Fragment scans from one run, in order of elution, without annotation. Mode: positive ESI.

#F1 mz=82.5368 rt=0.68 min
mass_to_charge = 69.0266 | h = 72 / mass_to_charge = 71.0287 | h = 351 / mass_to_charge = 77.0081 | h = 35 / mass_to_charge = 78.0347 | h = 21 / mass_to_charge = 79.0333 | h = 23
mass_to_charge = 79.9297 | h = 31 / mass_to_charge = 80.0340 | h = 1000 / mass_to_charge = 81.0323 | h = 95

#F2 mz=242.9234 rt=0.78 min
mass_to_charge = 83.0576 | h = 46 / mass_to_charge = 90.9761 | h = 227 / mass_to_charge = 106.9503 | h = 283 / mass_to_charge = 159.0135 | h = 48 / mass_to_charge = 159.9687 | h = 48
mass_to_charge = 159.9974 | h = 57 / mass_to_charge = 174.9376 | h = 104 / mass_to_charge = 177.0234 | h = 380 / mass_to_charge = 205.0671 | h = 1000 / mass_to_charge = 220.9800 | h = 56

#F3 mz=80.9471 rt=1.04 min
mass_to_charge = 45.9861 | h = 46 / mass_to_charge = 46.9949 | h = 181 / mass_to_charge = 61.0098 | h = 266 / mass_to_charge = 62.9892 | h = 191 / mass_to_charge = 63.9973 | h = 1000
mass_to_charge = 65.9925 | h = 92 / mass_to_charge = 79.0205 | h = 580

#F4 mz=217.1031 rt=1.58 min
mass_to_charge = 100.9320 | h = 166 / mass_to_charge = 118.9413 | h = 273 / mass_to_charge = 128.9497 | h = 511 / mass_to_charge = 136.9517 | h = 331 / mass_to_charge = 146.9603 | h = 564
mass_to_charge = 154.9614 | h = 372 / mass_to_charge = 159.9669 | h = 187 / mass_to_charge = 169.9487 | h = 293 / mass_to_charge = 195.9644 | h = 339 / mass_to_charge = 217.1024 | h = 1000

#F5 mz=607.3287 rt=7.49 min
mass_to_charge = 84.0442 | h = 49 / mass_to_charge = 133.0600 | h = 98 / mass_to_charge = 226.0804 | h = 170 / mass_to_charge = 227.0644 | h = 466 / mass_to_charge = 243.1068 | h = 1000
mass_to_charge = 244.0908 | h = 781 / mass_to_charge = 244.1095 | h = 129 / mass_to_charge = 245.0937 | h = 90 / mass_to_charge = 261.1171 | h = 598 / mass_to_charge = 262.1202 | h = 63

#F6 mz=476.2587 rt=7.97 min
mass_to_charge = 81.0696 | h = 713 / mass_to_charge = 133.0595 | h = 917 / mass_to_charge = 183.1154 | h = 872 / mass_to_charge = 239.1781 | h = 848 / mass_to_charge = 241.1936 | h = 592
mass_to_charge = 257.1872 | h = 1000 / mass_to_charge = 352.2258 | h = 539 / mass_to_charge = 398.2285 | h = 743 / mass_to_charge = 400.2425 | h = 775 / mass_to_charge = 444.2335 | h = 686

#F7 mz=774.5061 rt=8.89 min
mass_to_charge = 227.1412 | h = 36 / mass_to_charge = 255.2085 | h = 58 / mass_to_charge = 283.2030 | h = 1000 / mass_to_charge = 284.2065 | h = 229 / mass_to_charge = 301.2135 | h = 123
mass_to_charge = 343.2234 | h = 343 / mass_to_charge = 344.2268 | h = 91 / mass_to_charge = 361.2337 | h = 111 / mass_to_charge = 362.2373 | h = 28 / mass_to_charge = 401.2258 | h = 88

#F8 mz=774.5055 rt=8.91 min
mass_to_charge = 227.1409 | h = 42 / mass_to_charge = 255.2082 | h = 63 / mass_to_charge = 283.2029 | h = 1000 / mass_to_charge = 284.2063 | h = 235 / mass_to_charge = 301.2132 | h = 132
mass_to_charge = 302.2165 | h = 29 / mass_to_charge = 343.2233 | h = 350 / mass_to_charge = 344.2265 | h = 90 / mass_to_charge = 361.2337 | h = 119 / mass_to_charge = 401.2256 | h = 115

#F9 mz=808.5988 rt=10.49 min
mass_to_charge = 504.3632 | h = 16 / mass_to_charge = 522.3732 | h = 13 / mass_to_charge = 806.5836 | h = 22 / mass_to_charge = 808.5994 | h = 1000

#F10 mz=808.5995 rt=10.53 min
mass_to_charge = 504.3630 | h = 19 / mass_to_charge = 505.3669 | h = 5 / mass_to_charge = 522.3734 | h = 14 / mass_to_charge = 806.5842 | h = 17 / mass_to_charge = 808.5997 | h = 1000

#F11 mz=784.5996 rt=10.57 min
mass_to_charge = 184.0718 | h = 11 / mass_to_charge = 480.3636 | h = 11 / mass_to_charge = 504.3634 | h = 6 / mass_to_charge = 522.3742 | h = 8 / mass_to_charge = 782.5845 | h = 33
mass_to_charge = 784.6002 | h = 1000

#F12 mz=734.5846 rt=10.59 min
mass_to_charge = 184.0722 | h = 5 / mass_to_charge = 428.3315 | h = 5 / mass_to_charge = 446.3422 | h = 7 / mass_to_charge = 732.5697 | h = 176 / mass_to_charge = 734.5850 | h = 1000

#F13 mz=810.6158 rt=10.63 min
mass_to_charge = 184.0720 | h = 17 / mass_to_charge = 504.3635 | h = 19 / mass_to_charge = 506.3783 | h = 12 / mass_to_charge = 522.3740 | h = 18 / mass_to_charge = 808.5994 | h = 524
mass_to_charge = 810.6147 | h = 1000

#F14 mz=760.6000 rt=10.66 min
mass_to_charge = 184.0721 | h = 9 / mass_to_charge = 504.3633 | h = 5 / mass_to_charge = 758.5847 | h = 90 / mass_to_charge = 760.6003 | h = 1000

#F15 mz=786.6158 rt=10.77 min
mass_to_charge = 184.0721 | h = 11 / mass_to_charge = 482.3794 | h = 10 / mass_to_charge = 500.3903 | h = 6 / mass_to_charge = 522.3741 | h = 7 / mass_to_charge = 784.6010 | h = 63
mass_to_charge = 786.6165 | h = 1000

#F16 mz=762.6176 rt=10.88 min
mass_to_charge = 184.0721 | h = 72 / mass_to_charge = 259.2044 | h = 11 / mass_to_charge = 307.2241 | h = 42 / mass_to_charge = 333.2398 | h = 30 / mass_to_charge = 335.2548 | h = 13
mass_to_charge = 474.3751 | h = 11 / mass_to_charge = 759.5889 | h = 20 / mass_to_charge = 760.6014 | h = 500 / mass_to_charge = 762.6167 | h = 1000

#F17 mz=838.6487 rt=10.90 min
mass_to_charge = 184.0724 | h = 44 / mass_to_charge = 313.2711 | h = 16 / mass_to_charge = 504.3627 | h = 13 / mass_to_charge = 522.3754 | h = 15 / mass_to_charge = 836.6318 | h = 551
mass_to_charge = 838.6464 | h = 1000

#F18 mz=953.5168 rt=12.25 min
mass_to_charge = 616.2115 | h = 63 / mass_to_charge = 639.2402 | h = 92 / mass_to_charge = 643.1981 | h = 1000 / mass_to_charge = 644.2004 | h = 497 / mass_to_charge = 645.2003 | h = 199
mass_to_charge = 646.2013 | h = 72 / mass_to_charge = 671.2659 | h = 63 / mass_to_charge = 675.2237 | h = 741 / mass_to_charge = 676.2267 | h = 365 / mass_to_charge = 677.2240 | h = 177

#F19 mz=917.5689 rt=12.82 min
mass_to_charge = 579.2548 | h = 225 / mass_to_charge = 607.2481 | h = 171 / mass_to_charge = 621.2646 | h = 242 / mass_to_charge = 622.2686 | h = 116 / mass_to_charge = 638.2665 | h = 141
mass_to_charge = 639.2746 | h = 1000 / mass_to_charge = 640.2776 | h = 426 / mass_to_charge = 885.5455 | h = 131 / mass_to_charge = 886.5502 | h = 116 / mass_to_charge = 917.5682 | h = 426

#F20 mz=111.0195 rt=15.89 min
mass_to_charge = 68.9935 | h = 97 / mass_to_charge = 72.9361 | h = 96 / mass_to_charge = 77.9981 | h = 289 / mass_to_charge = 87.0034 | h = 993 / mass_to_charge = 88.0051 | h = 157
mass_to_charge = 96.0082 | h = 1000 / mass_to_charge = 97.0082 | h = 89 / mass_to_charge = 100.0042 | h = 87 / mass_to_charge = 106.0138 | h = 159 / mass_to_charge = 108.9567 | h = 112

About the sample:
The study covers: Taonia atomaria, Dictyota dichotoma, Dictyota spiralis, Padina pavonica
MS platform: HR-LCMS q-Tof
Preparation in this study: Brown algae extracted with methanol, either a 5 s surface dip or a 24 h total extraction; analysed by HR-LC-MS on a q-ToF instrument.
Sample: material: brown alga thallus
Data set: 4 seaweed surface and total metabolome Villefranche CMAPO project
